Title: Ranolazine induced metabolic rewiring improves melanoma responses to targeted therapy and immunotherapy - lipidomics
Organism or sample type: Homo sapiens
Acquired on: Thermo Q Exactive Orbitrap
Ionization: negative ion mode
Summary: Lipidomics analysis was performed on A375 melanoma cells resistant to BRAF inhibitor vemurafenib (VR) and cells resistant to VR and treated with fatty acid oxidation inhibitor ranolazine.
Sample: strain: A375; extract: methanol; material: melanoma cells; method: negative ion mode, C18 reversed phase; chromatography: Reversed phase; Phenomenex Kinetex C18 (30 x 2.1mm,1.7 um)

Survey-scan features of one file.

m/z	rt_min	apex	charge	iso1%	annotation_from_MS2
291.0077	0.31	5.1e5	-	-
444.9016	0.31	4.0e5	-	-
455.0140	0.31	4.0e5	-	-
484.9777	0.31	3.3e5	-	-
796.9595	0.31	3.2e5	-	-
537.0167	0.31	3.2e5	-	-
296.9267	0.31	3.0e5	-	-
854.9177	0.31	3.0e5	-	-
362.8986	0.31	2.6e5	-	-
600.8372	0.31	2.5e5	-	-
566.9232	0.31	2.1e5	-	-
574.9941	0.31	2.1e5	-	-
378.9300	0.31	2.0e5	-	-
322.9681	0.31	1.6e5	-	-
165.0272	0.33	6.5e5	-	-
411.0377	0.33	5.3e5	-	-
402.9745	0.33	5.2e5	-	-
329.0345	0.33	3.8e5	-	-
247.0312	0.33	3.5e5	-	-
263.0126	0.33	3.3e5	-	-
493.0410	0.33	3.2e5	-	-
156.9899	0.33	3.0e5	-	-
127.0001	0.33	2.9e5	-	-
410.9875	0.33	2.6e5	-	-
656.9974	0.33	2.3e5	-	-
492.9910	0.33	2.2e5	-	-
209.0038	0.33	2.0e5	-	-
189.0386	0.37	2.2e5	-	-
168.0018	0.38	2.1e5	-	-
178.9719	0.50	6.8e5	-	-
134.8935	0.51	7.7e5	-	-
136.8905	0.51	2.6e5	-	-
393.1112	0.78	2.5e5	1	24
417.1555	0.79	3.0e7	1	25
158.9745	0.79	3.7e5	1	5
403.1400	0.79	5.8e5	1	23
457.0599	0.80	2.0e5	-	-
417.1262	0.82	1.8e5	1	21
134.8935	0.83	4.2e5	-	-
234.9756	1.07	1.2e6	-	-
235.9735	1.14	1.7e6	-	-
236.9712	1.14	4.9e5	-	-
201.0250	1.14	2.8e5	1	12
223.0281	1.28	8.3e5	1	3
239.0596	1.28	3.4e5	1	2
217.0027	1.52	8.9e5	-	-
265.1481	1.68	7.3e5	1	12
171.1382	1.68	3.9e5	1	11
488.0656	1.70	1.0e7	1	26
551.0614	1.70	6.6e5	1	28
297.1531	1.70	6.5e5	1	18
158.9745	1.70	5.0e5	-	-
648.0487	1.70	4.3e5	1	43
501.6656	1.75	1.8e5	2	37
309.1744	1.78	2.4e5	1	17
514.6732	1.79	3.2e5	2	43
267.1968	1.81	1.6e5	1	20
353.2006	1.83	1.9e5	1	17
311.1689	1.84	2.0e6	1	18
619.2894	1.84	3.0e5	1	35
270.2158	1.90	3.1e5	-	-
269.2124	1.92	1.8e6	-	-
388.1557	1.92	8.3e5	1	27
293.1796	1.94	4.0e5	1	16
325.1845	1.97	2.4e6	1	18
158.9745	1.99	5.5e5	-	-
343.1703	2.01	3.2e5	1	28
199.1698	2.03	9.3e5	1	14
158.9745	2.03	6.0e5	-	-
337.2058	2.03	1.7e5	1	19
295.2280	2.04	4.1e5	-	-
307.1951	2.05	2.4e5	1	17
283.2282	2.07	4.0e5	1	18
244.8971	2.07	1.8e5	-	-
339.2001	2.08	1.5e6	1	20
158.9745	2.11	6.8e5	-	-
165.0400	2.11	1.7e5	-	-
524.2786	2.12	1.6e5	1	27
500.2788	2.13	2.5e5	1	26
431.3016	2.14	7.7e5	1	30
433.3178	2.14	2.6e5	1	25
299.2593	2.14	1.7e5	-	-
225.1857	2.17	3.3e5	-	-
205.1593	2.18	3.3e5	1	13
297.2436	2.20	2.5e6	1	19	C18H33O3-
599.3208	2.20	8.8e5	1	32	LPI 18:0, C27H53O12P [M-H]-
213.1856	2.20	6.3e5	1	14
524.2994	2.20	4.6e5	1	24
554.3466	2.22	8.4e5	1	31
473.2831	2.23	2.4e5	1	28
580.3624	2.26	6.3e5	1	31
331.2129	2.27	2.5e5	1	19
317.1971	2.28	3.4e5	1	17
478.2942	2.30	5.6e5	1	26	LPE 18:1, C23H46NO7P [M-H]-
303.1815	2.30	2.9e5	1	17
361.2598	2.31	4.7e6	1	21
158.9745	2.31	1.1e6	-	-
239.2015	2.31	3.8e5	1	15
289.1659	2.31	2.5e5	1	15
275.1503	2.32	1.8e5	1	14
301.2175	2.33	5.5e5	1	23
227.2014	2.35	5.8e6	1	15
223.0281	2.35	4.8e5	-	-
436.2835	2.35	4.5e5	-	-
462.2995	2.40	2.1e5	-	-
437.2909	2.42	3.5e5	1	28
327.2332	2.42	1.2e6	1	24
582.3782	2.44	4.1e5	1	31
253.2173	2.44	4.6e6	1	17
325.2750	2.46	1.8e5	1	22
480.3098	2.47	5.4e5	1	26
241.2171	2.48	4.4e6	1	17
303.2331	2.48	1.8e6	1	22
243.8993	2.50	6.8e5	-	-
245.8947	2.50	2.7e5	-	-
279.2330	2.50	1.4e6	1	19
465.3044	2.50	1.4e6	1	28
146.9649	2.50	7.2e5	-	-
341.2699	2.50	3.0e5	1	19
566.3826	2.50	1.6e5	1	40
429.1072	2.51	2.4e5	1	36
571.4946	2.52	3.5e5	1	34
557.4787	2.52	2.0e5	1	41
156.9800	2.52	1.8e5	-	-
473.2817	2.52	1.6e5	-	-
389.2909	2.54	1.9e8	1	24
365.2463	2.54	5.5e6	1	21
375.2753	2.54	3.3e6	1	21
329.2487	2.54	1.7e6	1	24
667.5331	2.54	1.6e6	1	38
659.5474	2.54	6.9e5	1	42	C38H75O8-
141.0158	2.54	6.1e5	-	-
362.2676	2.54	4.6e5	1	28
666.5364	2.54	4.3e5	-	-
159.9746	2.54	4.0e5	-	-
381.3374	2.54	3.4e5	1	25
173.0446	2.54	2.6e5	-	-
265.1481	2.54	2.4e5	1	15
583.4943	2.54	2.3e5	1	41
245.1028	2.54	2.0e5	-	-
392.2657	2.54	1.8e5	-	-
311.1687	2.54	1.6e5	-	-
267.2330	2.55	1.0e6	1	19
223.0279	2.56	1.1e6	-	-
464.3148	2.56	6.0e5	1	23
239.0594	2.56	3.7e5	-	-
429.1951	2.57	5.8e5	-	-
435.2026	2.57	2.0e5	-	-
305.2486	2.58	5.5e5	1	19
533.4552	2.60	2.6e5	1	29
456.1944	2.60	1.6e5	-	-
255.2328	2.60	7.5e7	1	18
585.5101	2.60	7.0e6	1	41
337.2362	2.60	1.6e6	1	19
340.2104	2.60	2.3e5	-	-
323.2205	2.60	2.1e5	-	-
270.1658	2.60	1.9e5	-	-
355.2854	2.61	2.4e5	1	26
431.1945	2.61	1.8e5	-	-
158.9745	2.62	3.2e6	-	-
415.3066	2.62	2.0e6	1	29
430.1966	2.62	2.0e5	-	-
455.1915	2.64	4.8e5	-	-
281.2486	2.65	1.1e7	1	20
611.5258	2.65	6.7e5	1	48
363.2522	2.65	2.6e5	1	21
146.9648	2.67	7.7e5	-	-
331.2645	2.67	4.6e5	1	31
353.3058	2.68	1.6e5	1	22
355.0890	2.69	2.6e5	-	-
599.5257	2.69	2.2e5	1	45
269.2486	2.70	3.3e6	1	19
243.8991	2.70	5.8e5	-	-
423.3848	2.70	3.5e5	1	32
245.8946	2.70	2.3e5	-	-
369.3012	2.71	5.2e5	1	19
141.0157	2.71	5.1e5	-	-
307.2643	2.71	3.3e5	1	25
313.0786	2.73	3.6e5	-	-
627.5572	2.73	3.3e5	1	45
417.3222	2.73	1.6e8	1	26
393.2778	2.73	6.7e6	1	24
613.5414	2.73	3.3e6	1	40	C37H73O6-
403.3067	2.73	3.0e6	1	25
723.5960	2.73	9.5e5	1	39
715.6098	2.73	6.7e5	1	44
639.5572	2.73	4.7e5	1	36
492.3464	2.73	3.6e5	1	29
420.2971	2.73	3.0e5	-	-
722.5993	2.73	2.0e5	-	-
418.2125	2.73	1.8e5	-	-
695.5652	2.73	1.7e5	1	43
295.2643	2.76	2.4e5	1	21
141.0157	2.77	5.2e5	-	-
865.5030	2.81	1.5e6	1	53
482.2542	2.81	5.8e5	2	48
383.3171	2.81	2.3e5	-	-
283.2643	2.82	3.5e7	1	20
641.5729	2.82	4.5e6	1	45
365.2674	2.82	1.1e6	1	26
757.9159	2.82	3.8e5	2	85
368.2417	2.82	2.4e5	1	22
351.2522	2.82	1.9e5	-	-
1354.7851	2.82	1.9e5	1	97
841.5030	2.82	1.8e5	1	64
589.5180	2.82	1.8e5	-	-
365.3036	2.82	1.6e5	-	-
457.2263	2.82	6.0e5	1	34
483.2230	2.82	3.4e5	-	-
817.5034	2.82	2.5e5	1	56
867.5164	2.83	5.8e5	1	56
1151.7062	2.84	1.7e5	1	64
309.2801	2.85	4.5e5	1	26
251.0596	2.85	2.0e5	-	-
141.0158	2.85	5.3e5	-	-
843.5184	2.86	1.8e5	1	38
881.5194	2.87	5.6e5	1	48
165.0399	2.87	5.1e5	-	-
149.0085	2.87	2.7e5	-	-
655.3856	2.88	5.8e6	1	44
658.3603	2.88	9.4e5	1	40
631.3411	2.88	4.8e5	1	36
641.3702	2.88	2.2e5	1	32
819.5191	2.89	9.3e5	1	55
732.4828	2.89	4.0e5	1	44
397.3322	2.89	3.9e5	1	29
465.4312	2.89	3.2e5	1	33
869.5258	2.89	2.9e5	1	45
693.4722	2.89	2.3e5	-	-
807.5024	2.89	1.9e5	-	-
806.4987	2.90	1.8e5	-	-
445.3536	2.91	5.5e6	1	29
857.5192	2.91	1.4e6	1	51
833.5188	2.91	8.1e5	-	-	PI 34:2, C43H79O13P [M-H]-
719.4875	2.91	7.2e5	1	54
297.2799	2.91	4.0e5	1	23
907.5352	2.91	2.2e5	1	44
431.3380	2.91	2.1e5	-	-
421.3095	2.91	2.0e5	-	-
758.4983	2.92	7.9e5	1	39	C40H73NO10P-
832.5141	2.92	5.0e5	-	-
821.5308	2.92	2.5e5	-	-
389.3093	2.94	1.6e6	1	25
745.5033	2.94	9.7e5	1	66	PG 34:2, C40H75O10P [M-H]-
808.5138	2.94	3.8e5	1	48
883.5348	2.94	7.2e6	1	50
859.5343	2.94	1.3e6	1	47
784.5141	2.95	5.2e5	1	51
847.5345	2.95	3.1e5	1	53
411.3482	2.95	2.7e5	1	25
871.5345	2.96	1.2e6	1	55	PI 37:4, C46H81O13P [M-H]-
733.5047	2.96	3.5e5	-	-
645.4507	2.96	1.6e5	-	-
734.5008	2.98	5.3e5	1	43
772.5152	2.98	4.5e5	1	37
897.5498	2.98	3.4e5	1	63
771.5192	2.98	2.8e5	-	-
775.5622	2.98	2.6e5	1	47
822.5315	2.98	3.0e5	1	51
869.5591	2.98	2.9e5	1	56
782.4967	2.98	1.9e5	1	36
760.5139	2.99	6.2e6	1	48	PS 34:1, C40H76NO10P [M-H]-
733.5508	2.99	2.1e6	1	39
134.8935	2.99	8.6e5	-	-
136.8905	2.99	2.8e5	-	-
834.5296	3.00	3.1e6	1	67
861.5503	3.00	2.3e6	1	52	PI 36:2, C45H83O13P [M-H]-
311.2957	3.00	1.3e6	1	24
909.5505	3.00	1.3e6	1	55
721.5035	3.00	4.2e5	1	50
224.0271	3.00	2.1e5	-	-
885.5501	3.01	4.1e7	1	53
747.5187	3.01	9.5e6	1	49	PG 34:1, C40H77O10P [M-H]-
786.5296	3.01	4.7e6	1	48	PS 36:2, C42H78NO10P [M-H]-
847.4438	3.01	9.8e5	1	57
985.4758	3.01	7.2e5	1	60
736.5141	3.01	6.6e5	1	44
967.5531	3.01	4.2e5	1	65
337.3114	3.01	2.2e5	-	-
683.4167	3.03	6.8e6	1	43
911.5656	3.03	3.0e6	1	53
759.5663	3.03	2.5e6	1	46
810.5294	3.03	7.8e5	1	51
686.3913	3.03	6.3e5	1	48
669.4013	3.03	3.6e5	1	40
873.5478	3.03	2.9e5	1	50
537.4891	3.03	2.6e5	1	37
849.5487	3.03	2.2e5	-	-
659.3717	3.03	1.8e5	-	-
836.5448	3.03	6.6e6	1	49	PS 40:5, C46H80NO10P [M-H]-
774.5321	3.03	2.7e6	1	41
773.5346	3.03	2.6e6	-	-	PG 36:2, C42H79O10P [M-H]-
873.4593	3.03	2.5e5	1	52
507.4783	3.05	4.6e5	1	40
425.3637	3.05	3.0e5	1	26
887.5618	3.06	9.0e6	1	44
812.5452	3.06	2.8e6	1	48
762.5301	3.06	2.5e6	1	43
564.3444	3.06	1.6e6	1	38
747.5666	3.06	1.6e6	1	45
875.5648	3.06	1.7e5	-	-
824.5439	3.06	1.7e5	1	47
473.3850	3.07	1.6e6	1	32
750.5304	3.07	4.8e5	-	-
899.5650	3.07	4.6e5	1	44
777.5771	3.07	4.4e5	1	43
800.5456	3.07	4.2e5	1	43
325.3113	3.07	3.5e5	1	20
673.4818	3.07	3.1e5	1	47
863.5652	3.08	1.7e6	-	-
1082.6849	3.08	9.4e5	1	60
1022.6626	3.08	3.3e5	1	54
357.1925	3.08	1.6e5	-	-
788.5454	3.09	2.6e7	1	47
913.5813	3.09	2.2e6	1	52	PI 40:4, C49H87O13P [M-H]-
325.0786	3.09	5.5e5	1	15
439.3793	3.09	2.1e5	1	38
838.5604	3.10	3.4e6	1	53
223.0279	3.10	1.5e6	-	-
239.0594	3.10	8.2e5	-	-
776.5492	3.11	2.0e6	-	-
901.5811	3.11	4.4e5	1	54
808.5727	3.11	2.1e5	1	67
1491.1141	3.11	1.7e5	1	106
761.5818	3.12	2.0e7	1	47
814.5609	3.12	4.1e6	1	49	C42H78NO8P [M+CH3COO]-
687.5428	3.12	8.9e5	1	51
812.9707	3.12	6.5e5	2	97
920.6322	3.12	3.2e5	1	64
860.6101	3.12	2.4e5	1	44
850.5596	3.12	2.0e5	1	77
764.5452	3.13	9.4e6	1	43
802.5611	3.13	2.0e6	1	52	C42H80NO8P [M+HCOO]-
834.5877	3.13	2.8e5	1	66
826.5604	3.13	2.6e5	1	65
487.4007	3.13	2.4e5	-	-
876.5741	3.13	1.7e5	1	74
339.3268	3.15	7.0e5	1	21
787.5971	3.15	4.2e5	1	52
915.5919	3.15	4.1e5	-	-
736.4909	3.15	2.6e5	1	40
790.5605	3.16	2.2e7	1	47
864.5760	3.16	3.4e6	1	52
828.5765	3.16	9.1e5	1	48
365.3424	3.16	3.4e5	-	-
872.5667	3.16	2.3e5	-	-
777.5495	3.17	8.0e5	-	-
793.5356	3.17	5.0e5	1	63
764.5977	3.17	4.6e5	-	-
381.3740	3.17	2.8e5	-	-
767.5201	3.17	2.0e5	1	66
816.5766	3.19	2.2e7	1	49	PC 34:2, C42H80NO8P [M+CH3COO]-
775.5495	3.19	3.3e6	-	-
840.5761	3.19	3.2e6	1	46
778.5614	3.19	2.3e6	1	44
890.5922	3.19	2.1e6	1	50	C48H82NO8P [M+CH3COO]-
762.5057	3.19	1.5e6	1	51
688.4929	3.19	1.0e6	1	41
549.5256	3.19	8.6e5	1	35
134.8935	3.19	7.7e5	-	-
819.5509	3.19	5.3e5	1	58
775.5989	3.19	5.0e5	-	-
758.5794	3.19	4.9e5	-	-
313.0787	3.19	4.2e5	-	-
852.5755	3.19	3.7e5	1	49
579.5362	3.19	3.7e5	1	50
898.5804	3.19	2.7e5	-	-
136.8905	3.19	2.7e5	-	-
453.3952	3.19	2.7e5	-	-
712.4934	3.19	2.1e5	-	-
339.2905	3.19	2.0e5	-	-
297.0472	3.19	1.9e5	-	-
158.9381	3.19	1.8e5	-	-
698.5578	3.19	1.6e5	-	-
842.5919	3.21	1.1e7	1	52
866.5918	3.21	4.8e6	1	54
720.4981	3.21	4.3e6	1	45
533.4065	3.21	1.6e6	1	40
501.4165	3.21	1.5e6	1	23
813.9775	3.21	5.9e5	2	81
750.5657	3.21	5.0e5	1	47
399.0973	3.21	3.6e5	1	23
571.4701	3.21	3.5e5	-	-
568.4946	3.21	2.8e5	-	-
353.3427	3.21	2.7e5	-	-
255.1970	3.21	2.4e5	-	-
916.6018	3.21	2.2e5	1	52
804.5766	3.22	8.0e6	1	47
830.5921	3.22	4.5e6	1	48	C45H85NO10P-
714.5085	3.22	3.3e6	1	45	PE 34:2, C39H74NO8P [M-H]-
892.6072	3.22	1.9e6	1	52
738.5089	3.22	1.4e6	1	48	PE 36:4, C41H74NO8P [M-H]-
774.5674	3.22	6.6e5	-	-
854.5909	3.22	3.5e5	1	44
848.5826	3.22	3.3e5	-	-
597.4857	3.22	3.0e5	-	-
878.5913	3.22	2.7e5	1	57
708.4987	3.22	1.7e5	-	-
792.5764	3.24	2.0e7	1	46
746.5136	3.24	1.0e7	1	51
